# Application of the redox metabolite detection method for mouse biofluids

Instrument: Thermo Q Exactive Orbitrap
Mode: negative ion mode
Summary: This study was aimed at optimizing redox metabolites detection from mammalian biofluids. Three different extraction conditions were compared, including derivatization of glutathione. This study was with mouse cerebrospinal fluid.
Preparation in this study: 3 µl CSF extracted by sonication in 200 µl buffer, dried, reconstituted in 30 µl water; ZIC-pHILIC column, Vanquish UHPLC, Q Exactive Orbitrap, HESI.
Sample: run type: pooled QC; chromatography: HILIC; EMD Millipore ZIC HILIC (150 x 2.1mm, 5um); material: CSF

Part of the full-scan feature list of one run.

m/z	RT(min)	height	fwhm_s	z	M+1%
146.966	5.47	1.7e5	20	-	-
230.010	5.47	1.2e5	26	1	21
96.977	5.47	1.1e5	6	-	-
366.987	5.47	6.6e4	24	-	-
386.973	5.47	4.0e4	21	-	-
163.077	5.47	2.4e4	17	-	-
183.139	5.47	2.3e4	39	-	-
121.066	5.47	1.7e4	23	-	-
221.118	5.47	1.5e4	20	-	-
241.020	5.49	5.3e4	24	-	-
165.997	5.49	3.9e4	44	-	-
184.968	5.49	3.0e4	83	-	-
201.113	5.49	2.5e4	21	-	-
213.150	5.49	2.2e4	6	-	-
125.024	5.49	1.8e4	21	-	-
151.051	5.49	1.8e4	6	-	-
72.970	5.49	1.6e4	9	-	-
94.030	5.49	1.6e4	11	-	-
790.941	5.52	9.8e4	5	-	-
397.964	5.52	7.3e4	5	-	-
146.025	5.52	6.6e4	127	-	-
396.970	5.52	5.9e4	8	-	-
260.993	5.52	4.5e4	4	-	-
94.038	5.52	2.1e4	21	-	-
286.919	5.52	2.1e4	5	-	-
126.020	5.52	1.9e4	12	-	-
221.155	5.52	1.8e4	5	-	-
232.974	5.52	1.8e4	6	-	-
366.997	5.52	1.7e4	18	-	-
267.160	5.52	1.5e4	6	-	-
179.056	5.54	2.6e4	100	-	-
149.061	5.54	2.6e4	83	-	-
193.072	5.54	2.0e4	17	-	-
136.974	5.54	1.6e4	42	-	-
365.995	5.57	1.3e5	24	-	-
99.009	5.57	6.4e4	5	-	-
130.087	5.60	4.4e4	21	-	-
426.937	5.62	7.5e4	7	-	-
137.105	5.62	7.1e4	23	-	-
233.030	5.62	3.2e4	17	-	-
213.143	5.62	2.6e4	29	-	-
283.256	5.62	2.5e4	66	-	-
531.943	5.62	2.5e4	6	-	-
120.999	5.62	2.1e4	29	-	-
212.075	5.62	1.7e4	23	-	-
244.007	5.62	1.5e4	20	-	-
116.035	5.65	2.9e4	38	-	-
159.103	5.65	2.0e4	6	-	-
143.035	5.65	1.9e4	20	-	-
378.988	5.65	1.8e4	11	-	-
166.066	5.65	1.7e4	9	-	-
221.155	5.65	1.6e4	8	-	-
177.041	5.67	7.2e4	23	-	-
155.002	5.67	4.9e4	23	-	-
182.989	5.67	3.0e4	32	-	-
134.047	5.67	3.0e4	14	-	-
157.051	5.67	2.5e4	30	-	-
336.899	5.67	2.5e4	5	-	-
139.040	5.67	1.8e4	6	-	-
152.044	5.67	1.6e4	6	-	-
169.087	5.70	5.4e4	44	-	-
136.040	5.70	3.9e4	83	-	-
260.929	5.70	2.2e4	21	-	-
145.087	5.70	1.9e4	9	-	-
130.096	5.70	1.8e4	21	-	-
193.009	5.70	1.8e4	9	-	-
138.056	5.70	1.7e4	23	-	-
297.917	5.70	1.7e4	11	-	-
163.040	5.70	1.5e4	12	-	-
96.977	5.72	1.1e5	14	-	-
201.077	5.72	2.1e4	8	-	-
307.264	5.72	1.5e4	8	-	-
426.938	5.75	1.1e5	3	-	-
260.993	5.75	4.3e4	3	-	-
207.139	5.75	3.4e4	68	-	-
341.196	5.75	2.2e4	5	-	-
148.994	5.75	2.2e4	6	-	-
102.064	5.75	2.0e4	8	-	-
231.990	5.75	1.9e4	3	-	-
227.129	5.75	1.9e4	9	-	-
225.150	5.75	1.8e4	9	-	-
231.982	5.75	1.5e4	3	-	-
260.987	5.75	1.5e4	6	-	-
130.051	5.75	1.5e4	12	-	-
294.904	5.77	4.3e4	11	-	-
252.073	5.77	2.0e4	6	-	-
119.035	5.77	2.0e4	20	-	-
142.015	5.77	1.9e4	14	-	-
239.129	5.77	1.8e4	21	-	-
337.206	5.77	1.7e4	8	-	-
562.905	5.77	1.7e4	9	-	-
184.961	5.77	1.7e4	18	-	-
162.960	5.80	7.1e4	77	-	-
154.947	5.80	5.2e4	81	-	-
204.913	5.80	5.0e4	77	-	-
116.960	5.80	4.8e4	124	-	-
187.098	5.80	3.9e4	74	-	-
156.943	5.80	3.8e4	54	-	-
137.941	5.80	3.4e4	32	-	-
126.905	5.80	2.9e4	21	-	-
144.976	5.80	2.4e4	39	-	-
276.932	5.82	3.9e4	23	-	-
121.041	5.82	1.9e4	20	-	-
78.967	5.82	1.9e4	12	-	-
166.044	5.82	1.8e4	30	-	-
86.025	5.82	1.8e4	15	-	-
134.973	5.82	1.7e4	18	-	-
464.991	5.82	1.6e4	9	-	-
320.896	5.85	4.9e4	20	-	-
96.009	5.85	2.5e4	29	-	-
94.977	5.85	2.1e4	6	-	-
235.134	5.85	1.6e4	7	-	-
144.030	5.87	2.5e4	42	-	-
141.056	5.87	2.2e4	15	-	-
213.150	5.87	1.9e4	12	-	-
130.095	5.87	1.8e4	11	-	-
140.035	5.87	1.7e4	9	-	-
166.015	5.87	1.5e4	6	-	-
170.028	5.90	3.7e4	124	-	-
111.045	5.90	2.7e4	29	-	-
163.077	5.90	2.5e4	24	-	-
139.077	5.90	1.8e4	21	-	-
167.058	5.90	1.6e4	6	-	-
192.103	5.92	2.4e4	11	-	-
77.970	5.92	2.3e4	32	-	-
124.040	5.92	2.1e4	27	-	-
105.056	5.92	2.1e4	23	-	-
212.002	5.92	1.6e4	6	-	-
96.977	5.95	1.3e5	15	-	-
269.078	5.95	4.2e4	15	-	-
159.066	5.95	3.1e4	27	-	-
360.889	5.95	2.3e4	18	-	-
163.040	5.95	2.1e4	6	-	-
112.999	5.95	2.1e4	12	-	-
94.030	5.95	2.0e4	8	-	-
251.165	5.95	1.7e4	15	-	-
246.930	5.95	1.6e4	8	-	-
149.995	5.95	1.5e4	14	-	-
276.987	5.97	5.3e4	4	-	-
261.980	5.97	3.4e4	5	-	-
274.000	5.97	2.3e4	3	-	-
260.993	5.97	1.6e5	3	-	-
350.976	5.97	1.5e5	3	-	-
110.991	5.97	1.4e5	6	-	-
122.991	5.97	1.0e5	6	-	-
99.009	5.97	1.0e5	24	-	-
273.976	5.97	9.3e4	3	-	-
178.992	5.97	9.3e4	6	-	-
275.979	5.97	8.9e4	3	-	-
303.975	5.97	6.4e4	3	-	-
155.993	5.97	6.1e4	5	-	-
456.940	5.97	5.8e4	3	-	-
343.968	5.97	5.0e4	3	-	-
275.013	5.97	4.7e4	5	-	-
228.013	5.97	4.2e4	5	-	-
173.082	5.97	2.7e4	21	-	-
286.920	5.97	2.2e4	6	-	-
236.096	5.97	2.0e4	10	-	-
197.155	5.97	1.8e4	20	-	-
242.982	5.97	1.6e4	5	-	-
241.181	5.97	1.6e4	11	-	-
182.010	6.00	3.2e4	23	-	-
173.958	6.00	1.7e4	12	-	-
124.991	6.02	1.3e5	6	-	-
94.993	6.02	3.4e4	17	-	-
152.044	6.02	1.9e4	23	-	-
125.097	6.02	1.8e4	12	-	-
221.118	6.02	1.8e4	5	-	-
173.046	6.02	1.6e4	14	-	-
169.087	6.05	4.2e4	35	-	-
109.041	6.05	3.2e4	35	-	-
166.023	6.05	2.1e4	32	-	-
126.092	6.05	1.9e4	23	-	-
108.022	6.05	1.8e4	18	-	-
294.135	6.05	1.7e4	24	-	-
167.058	6.05	1.6e4	8	-	-
113.097	6.05	1.6e4	8	-	-
133.014	6.05	1.5e4	11	-	-
120.996	6.07	2.5e4	9	-	-
105.936	6.07	2.2e4	26	-	-
201.113	6.07	2.2e4	26	-	-
163.025	6.07	2.2e4	20	-	-
221.155	6.07	2.1e4	4	-	-
173.118	6.07	2.0e4	20	-	-
123.009	6.07	2.0e4	8	-	-
206.163	6.07	1.6e4	9	-	-
259.977	6.09	1.5e5	5	-	-
364.991	6.09	1.4e5	5	1	16
416.947	6.09	1.3e5	5	1	18
260.993	6.09	1.2e5	5	-	-
531.943	6.09	8.2e4	3	-	-
350.976	6.09	5.7e4	5	-	-
276.988	6.09	4.6e4	3	-	-
456.940	6.09	3.9e4	5	-	-
275.979	6.09	3.5e4	5	-	-
273.976	6.09	3.5e4	5	-	-
303.974	6.09	3.1e4	6	-	-
362.993	6.09	2.7e4	5	-	-
343.967	6.09	2.5e4	5	-	-
261.980	6.09	1.8e4	5	-	-
112.988	6.10	1.3e5	41	-	-
130.023	6.10	5.5e4	18	-	-
383.047	6.10	2.4e4	32	-	-
277.145	6.10	2.3e4	25	-	-
213.002	6.10	2.0e4	12	-	-
224.028	6.10	1.8e4	15	-	-
154.058	6.10	1.8e4	11	-	-
80.012	6.10	1.7e4	9	-	-
190.036	6.12	1.3e5	41	-	-
96.977	6.12	1.3e5	11	-	-
396.970	6.12	1.2e5	5	-	-
194.991	6.12	5.1e4	15	-	-
119.050	6.12	4.9e4	119	-	-
137.024	6.12	3.3e4	45	-	-
223.134	6.12	3.2e4	21	-	-
123.902	6.12	3.0e4	30	-	-
159.103	6.12	1.9e4	29	-	-
141.056	6.12	1.8e4	11	-	-
96.970	6.12	1.6e4	9	-	-
347.026	6.15	8.9e4	23	-	-
102.020	6.15	4.7e4	32	-	-
166.041	6.15	4.0e4	121	-	-
255.019	6.15	2.9e4	13	-	-
94.984	6.15	2.7e4	11	-	-
258.945	6.15	2.1e4	16	-	-
125.024	6.15	2.0e4	24	-	-
227.165	6.15	1.6e4	5	-	-
226.996	6.17	9.9e4	27	-	-
134.047	6.17	2.9e4	18	-	-
364.052	6.17	1.6e4	11	-	-
85.030	6.20	1.4e5	81	-	-
142.999	6.20	1.2e5	35	-	-
145.014	6.20	9.5e4	41	-	-
236.005	6.20	7.4e4	39	-	-
317.018	6.20	2.0e4	7	-	-
178.992	6.22	1.6e5	6	-	-
86.000	6.22	1.4e5	6	-	-
120.998	6.22	1.2e5	5	-	-
207.012	6.22	7.1e4	6	-	-
127.077	6.22	6.9e4	90	-	-
127.004	6.22	6.3e4	21	-	-
165.997	6.22	5.5e4	6	-	-
103.999	6.22	5.5e4	8	-	-
220.147	6.22	5.2e4	5	-	-
196.011	6.22	4.8e4	8	-	-
239.140	6.22	4.5e4	7	-	-
115.004	6.22	4.5e4	42	-	-
242.176	6.22	3.9e4	3	-	-
126.987	6.22	3.5e4	14	-	-
192.103	6.22	3.5e4	9	-	-
186.017	6.22	3.3e4	17	-	-
130.095	6.22	3.2e4	8	-	-
113.097	6.22	3.2e4	9	-	-
108.046	6.22	3.1e4	9	-	-
114.020	6.22	3.0e4	72	-	-
209.030	6.22	2.8e4	20	-	-
83.014	6.27	5.6e4	48	-	-
163.025	6.27	2.8e4	9	-	-
119.035	6.27	2.4e4	9	-	-
148.986	6.27	2.0e4	9	-	-
223.077	6.27	2.0e4	15	-	-
159.030	6.27	1.7e4	11	-	-
224.028	6.27	1.6e4	5	-	-
247.170	6.27	1.5e4	8	-	-
185.118	6.30	3.5e4	24	-	-
379.052	6.30	3.0e4	17	-	-
166.051	6.30	2.5e4	23	-	-
182.010	6.30	2.3e4	9	-	-
365.037	6.30	1.9e4	17	-	-
144.030	6.30	1.7e4	6	-	-
169.014	6.32	6.5e4	9	-	-
194.991	6.32	5.0e4	20	-	-
221.182	6.32	2.8e4	18	-	-
297.883	6.32	2.5e4	14	-	-
227.129	6.32	2.1e4	8	-	-
191.108	6.32	2.0e4	6	-	-
240.059	6.32	1.9e4	5	-	-
156.002	6.32	1.8e4	8	-	-
112.999	6.32	1.7e4	9	-	-
135.082	6.32	1.6e4	9	-	-
72.993	6.32	1.6e4	14	-	-
275.979	6.35	1.7e5	3	-	-
122.991	6.35	1.5e5	6	-	-
274.000	6.35	1.1e5	4	-	-
200.018	6.35	7.4e4	5	-	-
275.013	6.35	7.3e4	2	-	-
362.994	6.35	7.2e4	2	-	-
178.992	6.35	6.9e4	6	-	-
228.013	6.35	5.6e4	6	-	-
220.936	6.35	3.7e4	6	-	-
149.061	6.35	3.4e4	24	-	-
96.009	6.35	2.9e4	41	-	-
280.207	6.35	2.2e4	12	-	-
152.043	6.35	2.2e4	8	-	-
149.995	6.35	2.1e4	8	-	-
102.064	6.35	2.0e4	9	-	-
126.020	6.35	1.9e4	18	-	-
97.030	6.35	1.7e4	15	-	-
151.051	6.35	1.6e4	18	-	-
80.012	6.35	1.5e4	9	-	-
456.940	6.37	3.2e4	3	-	-
96.985	6.37	3.5e4	160	-	-
197.097	6.37	1.7e4	14	-	-
207.139	6.40	2.2e4	23	-	-
173.958	6.40	1.8e4	6	-	-
96.977	6.42	1.3e5	12	-	-
105.056	6.42	3.6e4	35	-	-
116.960	6.42	3.6e4	14	-	-
134.047	6.42	2.8e4	21	-	-
77.970	6.42	2.4e4	53	-	-
265.164	6.42	2.3e4	4	-	-
121.041	6.42	2.0e4	20	-	-
167.108	6.42	1.8e4	9	-	-
138.942	6.42	1.8e4	12	-	-
125.024	6.42	1.6e4	6	-	-
103.004	6.42	1.6e4	8	-	-
454.318	6.42	1.6e4	5	-	-
84.991	6.42	1.5e4	6	-	-
170.028	6.45	4.2e4	160	-	-
179.056	6.45	2.5e4	47	-	-
116.035	6.45	2.3e4	15	-	-
221.067	6.45	2.2e4	7	-	-
166.957	6.45	1.8e4	8	-	-
136.017	6.45	1.5e4	6	-	-
306.985	6.47	1.2e5	3	1	23
416.947	6.47	4.0e4	3	-	-
169.087	6.47	3.7e4	12	-	-
294.993	6.47	3.1e4	24	-	-
228.993	6.47	2.8e4	16	-	-
94.038	6.47	2.3e4	14	-	-
94.984	6.47	2.2e4	8	-	-
166.066	6.47	2.2e4	33	-	-
78.967	6.47	2.1e4	21	-	-
201.077	6.47	1.7e4	24	-	-
219.940	6.47	1.6e4	11	-	-
169.135	6.47	1.6e4	11	-	-
246.930	6.47	1.6e4	8	-	-
207.103	6.47	1.5e4	8	-	-
259.984	6.49	3.9e4	8	-	-
152.035	6.50	5.6e4	282	-	-
213.150	6.50	1.9e4	12	-	-
130.095	6.50	1.6e4	6	-	-
206.163	6.50	1.6e4	11	-	-
252.073	6.50	1.6e4	3	-	-
235.134	6.50	1.6e4	5	-	-
313.165	6.50	1.6e4	12	-	-
213.077	6.50	1.5e4	8	-	-
135.945	6.53	8.9e4	127	-	-
364.991	6.53	8.4e4	4	-	-
258.985	6.53	5.0e4	7	-	-
259.977	6.53	3.6e4	5	-	-
229.986	6.53	3.0e4	5	-	-
213.002	6.53	3.0e4	29	-	-
187.061	6.53	2.4e4	17	-	-
178.992	6.53	1.9e4	8	-	-
197.958	6.53	1.7e4	11	-	-
166.015	6.53	1.6e4	14	-	-
173.046	6.53	1.6e4	6	-	-
182.964	6.53	1.5e4	8	-	-
191.108	6.53	1.5e4	14	-	-
117.019	6.55	1.6e5	9	-	-
137.941	6.55	3.9e4	53	-	-
119.035	6.55	1.9e4	6	-	-
86.025	6.55	1.7e4	15	-	-
89.043	6.55	1.6e4	24	-	-
111.045	6.58	3.2e4	122	-	-
192.103	6.58	2.9e4	15	-	-
211.134	6.58	2.8e4	24	-	-
153.092	6.58	2.5e4	24	-	-
249.171	6.58	2.3e4	10	-	-
116.035	6.58	2.0e4	8	-	-
212.075	6.60	2.2e4	27	-	-
123.009	6.60	1.6e4	6	-	-
239.129	6.60	1.6e4	9	-	-
168.013	6.60	1.5e4	12	-	-
114.936	6.63	2.6e4	44	-	-
201.113	6.63	2.1e4	33	-	-
125.024	6.63	2.0e4	17	-	-
238.128	6.63	2.0e4	6	-	-
94.030	6.63	1.9e4	20	-	-
289.029	6.63	1.7e4	3	-	-
431.031	6.63	1.6e4	15	-	-
75.009	6.65	1.1e5	30	-	-
96.977	6.65	1.0e5	5	-	-
96.970	6.65	2.3e4	23	-	-
211.145	6.65	1.6e4	15	-	-
206.163	6.65	1.5e4	9	-	-
152.044	6.65	1.5e4	21	-	-
110.991	6.68	1.0e5	6	-	-
122.991	6.68	7.8e4	6	-	-
335.017	6.68	7.1e4	3	-	-
241.145	6.68	3.3e4	15	-	-
166.044	6.68	2.7e4	51	-	-
123.902	6.68	2.6e4	21	-	-
275.997	6.68	2.5e4	3	-	-
196.011	6.68	2.5e4	15	-	-
456.940	6.68	2.5e4	6	-	-
322.003	6.68	2.1e4	5	-	-
130.931	6.68	2.0e4	17	-	-
138.942	6.68	1.8e4	20	-	-
